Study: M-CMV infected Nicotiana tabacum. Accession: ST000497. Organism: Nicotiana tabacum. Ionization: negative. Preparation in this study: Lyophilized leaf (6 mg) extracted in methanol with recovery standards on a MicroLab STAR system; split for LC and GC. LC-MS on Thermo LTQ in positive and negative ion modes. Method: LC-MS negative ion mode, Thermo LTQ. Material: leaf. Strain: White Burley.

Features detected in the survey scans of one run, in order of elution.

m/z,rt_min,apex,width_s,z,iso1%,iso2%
353.1,5.66,4.9e3,8,-,-,-
940.6,5.67,1.5e4,6,1,56,-
745.7,5.67,1.4e4,6,-,-,-
379.4,5.67,6.1e3,3,-,-,-
411.2,5.67,6.1e3,4,-,-,-
336.5,5.67,8.0e4,4,1,25,4
412.0,5.67,2.6e4,4,1,23,5
379.9,5.67,1.3e4,4,-,-,-
398.1,5.67,1.3e4,2,-,-,-
765.7,5.67,9.7e3,8,-,-,-
817.0,5.67,7.4e3,5,1,61,-
780.7,5.67,7.0e3,3,-,-,-
773.3,5.68,6.4e5,7,-,-,-
937.5,5.68,8.9e4,11,1,69,-
499.5,5.68,7.7e4,2,1,30,5
677.4,5.68,9.5e3,2,1,44,-
314.6,5.68,7.4e3,2,-,-,-
594.2,5.69,7.1e3,2,-,-,-
400.4,5.69,1.0e4,5,-,-,-
511.7,5.69,7.8e3,2,-,-,-
819.3,5.69,7.4e3,5,-,-,-
774.3,5.70,2.9e5,7,1,27,7
939.5,5.70,3.6e4,12,-,-,-
645.8,5.70,2.0e4,19,-,-,-
749.7,5.70,2.0e4,10,-,-,-
815.9,5.70,1.0e4,5,-,-,-
358.2,5.70,6.1e3,3,-,-,-
936.8,5.71,1.7e4,10,-,-,-
295.5,5.72,5.9e3,2,-,-,-
525.5,5.72,1.4e4,2,-,-,-
650.7,5.72,1.2e4,2,1,39,-
675.8,5.72,1.0e4,3,-,-,-
318.6,5.73,3.6e6,2,1,21,3
317.9,5.73,1.7e6,2,-,-,-
637.7,5.73,3.6e5,2,1,26,7
316.9,5.73,2.3e5,2,-,-,-
954.4,5.73,2.1e4,2,-,-,-
635.0,5.73,2.1e4,3,-,-,-
676.6,5.73,1.7e4,2,1,36,-
364.4,5.73,1.5e4,2,1,30,-
722.4,5.73,1.3e4,3,1,53,-
663.7,5.73,9.8e3,2,-,-,-
515.4,5.73,7.8e3,3,-,-,-
416.4,5.73,7.3e3,3,-,-,-
650.0,5.73,6.3e3,2,-,-,-
675.1,5.73,6.0e3,3,-,-,-
363.5,5.73,5.7e3,3,-,-,-
636.8,5.74,9.5e4,2,-,-,-
635.9,5.74,4.1e4,3,-,-,-
711.1,5.74,2.3e4,2,1,55,16
664.6,5.74,1.7e4,2,1,63,-
764.7,5.74,1.6e4,3,-,-,-
703.6,5.74,1.2e4,2,1,51,-
953.4,5.74,9.6e3,2,-,-,-
877.7,5.74,5.5e3,2,1,37,-
703.0,5.74,5.1e3,2,-,-,-
652.8,5.74,2.0e4,5,-,-,-
923.4,5.74,2.0e4,3,-,-,-
955.1,5.74,1.2e4,3,1,65,15
835.9,5.74,1.0e4,4,1,53,-
762.8,5.74,6.0e3,22,-,-,-
763.7,5.75,1.6e4,7,-,-,-
599.4,5.75,1.4e4,3,1,50,21
815.8,5.75,5.1e3,2,-,-,-
855.6,5.76,9.9e3,5,-,-,-
593.9,5.76,7.4e3,3,-,-,-
602.4,5.76,7.0e3,2,1,24,-
601.6,5.76,5.1e3,4,-,-,-
595.3,5.76,4.9e3,4,-,-,-
283.4,5.77,1.8e6,2,1,19,2
567.1,5.77,6.9e4,2,-,-,-
446.5,5.77,3.5e4,48,-,-,-
759.7,5.77,3.4e4,50,-,-,-
629.2,5.77,1.2e4,2,1,35,-
328.9,5.77,1.1e4,3,-,-,-
687.4,5.77,6.1e3,2,-,-,-
731.2,5.77,5.1e3,4,-,-,-
836.3,5.77,5.0e3,6,-,-,-
641.2,5.77,1.7e4,2,-,-,-
923.6,5.77,1.6e4,5,-,-,-
729.4,5.77,1.0e4,2,1,65,-
329.2,5.77,9.9e3,4,-,-,-
642.6,5.77,7.5e3,3,1,28,-
666.8,5.77,7.1e3,9,-,-,-
352.5,5.77,6.4e3,3,-,-,-
731.7,5.77,6.3e3,47,-,-,-
527.5,5.77,5.5e3,2,-,-,-
667.7,5.78,6.5e3,8,-,-,-
856.6,5.78,5.5e3,6,1,64,-
737.6,5.80,2.8e4,9,1,50,19
517.6,5.80,1.7e4,46,1,45,-
395.6,5.80,6.5e3,8,-,-,-
668.3,5.80,5.8e3,3,-,-,-
350.5,5.80,5.0e3,2,-,-,-
994.0,5.80,5.0e3,5,-,-,-
790.7,5.80,1.3e4,31,-,-,-
875.7,5.80,7.2e3,39,-,-,-
396.8,5.80,6.4e3,4,-,-,-
559.6,5.81,2.9e4,28,-,-,-
653.5,5.81,1.9e4,2,-,-,-
761.7,5.81,1.2e4,31,-,-,-
309.5,5.81,1.2e4,2,1,24,-
346.4,5.82,1.1e5,50,-,-,-
445.5,5.82,8.3e4,49,-,-,-
659.7,5.82,2.6e4,7,1,49,29
227.3,5.82,2.4e4,2,1,23,-
301.1,5.82,1.4e4,2,1,21,-
404.5,5.82,1.3e4,33,-,-,-
659.0,5.82,9.5e3,5,-,-,-
561.7,5.82,6.9e3,27,-,-,-
752.6,5.82,5.9e3,5,-,-,-
429.0,5.82,2.1e4,5,1,37,-
311.5,5.82,1.7e4,5,1,25,-
712.6,5.82,1.2e4,6,1,55,-
863.4,5.82,7.8e3,4,1,41,26
688.7,5.82,7.1e3,5,-,-,-
843.7,5.83,2.8e4,5,1,50,26
385.1,5.83,1.2e4,3,1,33,-
641.3,5.83,7.0e3,3,-,-,-
395.1,5.83,6.4e3,9,-,-,-
403.4,5.84,5.9e4,9,-,-,-
789.6,5.84,2.2e4,12,-,-,-
447.6,5.84,1.5e4,38,-,-,-
417.5,5.84,7.7e3,14,-,-,-
742.7,5.84,7.5e3,2,-,-,-
418.4,5.84,7.1e3,5,-,-,-
690.3,5.84,6.0e3,4,1,43,-
431.4,5.84,5.3e3,2,-,-,-
392.9,5.84,5.1e3,3,-,-,-
400.9,5.85,7.7e5,3,1,20,-
283.4,5.85,6.8e5,4,1,19,3
357.1,5.85,4.4e5,3,1,23,5
90.9,5.85,1.5e5,4,1,5,-
135.0,5.85,1.4e5,4,1,5,3
715.2,5.85,1.2e5,3,1,39,-
717.7,5.85,3.3e4,12,-,-,-
375.2,5.85,2.0e4,4,1,23,13
721.7,5.85,1.4e4,6,1,48,-
703.2,5.85,1.3e4,4,1,48,22
599.4,5.85,1.2e4,2,1,56,-
874.7,5.85,1.2e4,47,-,-,-
432.4,5.85,1.0e4,3,1,34,-
821.7,5.85,7.8e3,8,1,78,-
689.5,5.85,7.1e3,4,-,-,-
803.5,5.85,6.7e3,4,-,-,-
398.3,5.85,5.8e3,6,-,-,-
802.6,5.85,5.5e3,3,-,-,-
374.6,5.85,5.1e3,7,-,-,-
400.0,5.85,1.1e5,4,-,-,-
714.6,5.85,2.3e4,3,-,-,-
779.6,5.85,1.4e4,7,1,47,-
807.7,5.85,7.7e3,6,-,-,-
355.3,5.85,6.1e3,4,-,-,-
702.1,5.85,5.0e3,4,-,-,-
671.6,5.86,2.9e4,7,1,43,-
399.4,5.86,2.0e4,4,-,-,-
670.9,5.86,8.9e3,4,-,-,-
808.7,5.86,7.4e3,6,1,63,-
166.1,5.86,6.2e3,53,-,-,-
859.5,5.86,6.2e3,13,-,-,-
167.1,5.86,5.8e3,7,-,-,-
847.7,5.86,5.6e3,5,-,-,-
398.8,5.87,6.3e3,2,-,-,-
372.9,5.87,5.7e3,8,-,-,-
745.3,5.87,1.9e5,6,1,50,14
718.7,5.87,1.6e4,46,-,-,-
788.9,5.87,6.8e3,5,-,-,-
695.6,5.88,6.3e3,7,1,52,-
514.4,5.88,6.0e3,6,-,-,-
112.0,5.89,4.4e4,284,-,-,-
873.7,5.89,1.7e4,46,-,-,-
760.7,5.90,2.2e4,49,-,-,-
719.6,5.91,2.9e4,8,-,-,-
396.7,5.91,6.1e3,4,-,-,-
909.5,5.91,5.5e3,4,1,72,-
480.5,5.92,1.2e5,2,1,37,7
743.6,5.92,2.5e4,5,-,-,-
570.1,5.92,9.8e3,2,-,-,-
297.5,5.92,7.4e3,2,-,-,-
353.3,5.93,7.7e3,3,-,-,-
397.2,5.93,7.4e3,3,1,22,-
556.3,5.93,5.2e3,2,-,-,-
720.6,5.94,1.3e4,6,-,-,-
541.5,5.94,6.7e3,3,-,-,-
763.6,5.94,1.1e4,5,1,62,-
777.7,5.96,2.0e4,9,-,-,-
527.5,5.96,1.4e4,2,1,35,14
501.5,5.96,4.9e3,5,1,38,-
599.4,5.97,4.5e4,2,1,37,7
837.6,5.98,1.0e5,3,1,54,20
778.7,5.98,1.2e4,8,-,-,-
405.5,5.98,7.1e3,22,-,-,-
773.0,5.98,5.4e3,4,-,-,-
693.5,6.01,2.6e4,4,1,55,-
400.5,6.01,6.0e3,5,-,-,-
352.8,6.01,5.4e3,3,-,-,-
423.5,6.01,5.1e3,10,-,-,-
955.6,6.01,1.3e4,3,1,24,-
741.5,6.02,8.6e4,4,1,42,-
173.0,6.02,1.7e4,50,-,-,-
917.4,6.02,1.4e4,12,1,44,-
873.0,6.02,5.4e3,5,-,-,-
350.7,6.03,1.2e4,2,-,-,-
907.3,6.04,1.5e4,5,1,73,-
647.8,6.04,1.1e4,23,-,-,-
818.7,6.05,4.5e4,7,1,37,17
793.7,6.06,7.2e4,7,1,45,20
817.7,6.07,1.1e5,8,-,-,-
646.8,6.08,2.3e4,30,-,-,-
560.7,6.08,1.4e4,38,-,-,-
277.4,6.09,7.5e3,16,-,-,-
311.5,6.10,2.9e4,2,1,21,-
831.7,6.10,2.4e4,51,-,-,-
815.7,6.11,4.2e5,5,1,47,-
936.7,6.11,6.7e3,10,-,-,-
832.7,6.12,2.2e4,31,-,-,-
923.6,6.12,1.6e4,11,1,68,-
632.7,6.12,8.1e3,22,1,56,-
792.9,6.12,7.0e3,5,-,-,-
373.0,6.12,5.0e4,2,1,20,-
937.5,6.12,3.6e4,8,1,81,-
329.1,6.12,3.4e4,2,-,-,-
134.9,6.12,1.6e4,3,-,-,-
667.6,6.15,7.0e3,5,1,44,-
787.7,6.16,6.4e3,3,-,-,-
184.1,6.18,1.6e4,128,-,-,-
860.7,6.18,1.0e4,8,-,-,-
788.9,6.18,5.4e3,2,-,-,-
859.6,6.20,8.2e3,6,-,-,-
872.9,6.21,5.9e3,4,-,-,-
372.9,6.22,6.2e5,2,1,13,3
255.4,6.22,5.0e5,2,1,16,2
329.0,6.22,3.5e5,2,1,18,-
134.9,6.22,1.2e5,2,1,5,-
659.3,6.22,7.6e4,2,-,-,-
747.6,6.22,2.7e4,5,1,43,-
645.7,6.22,1.2e4,5,-,-,-
861.4,6.22,1.2e4,3,1,53,23
745.5,6.22,1.1e4,4,1,56,-
841.6,6.22,1.0e4,4,1,79,-
846.6,6.22,7.6e3,2,-,-,-
845.7,6.22,6.0e3,5,-,-,-
91.0,6.22,1.3e5,2,1,6,-
328.3,6.22,5.8e4,3,-,-,-
371.6,6.22,2.2e4,3,-,-,-
712.6,6.22,7.1e3,5,-,-,-
370.7,6.22,6.9e3,2,-,-,-
753.5,6.22,6.7e3,5,1,51,-
813.7,6.22,6.4e3,4,-,-,-
707.7,6.22,6.4e3,3,-,-,-
643.3,6.22,6.1e3,2,1,21,-
708.7,6.22,5.5e3,3,1,54,-
746.5,6.22,5.1e3,6,-,-,-
372.2,6.23,6.6e4,4,-,-,-
779.0,6.23,8.2e3,2,-,-,-
763.6,6.24,1.4e4,5,1,53,-
847.4,6.24,1.3e4,9,1,54,18
144.9,6.27,3.0e4,12,-,-,-
254.5,6.29,6.2e3,9,-,-,-
165.1,6.49,1.2e4,60,-,-,-
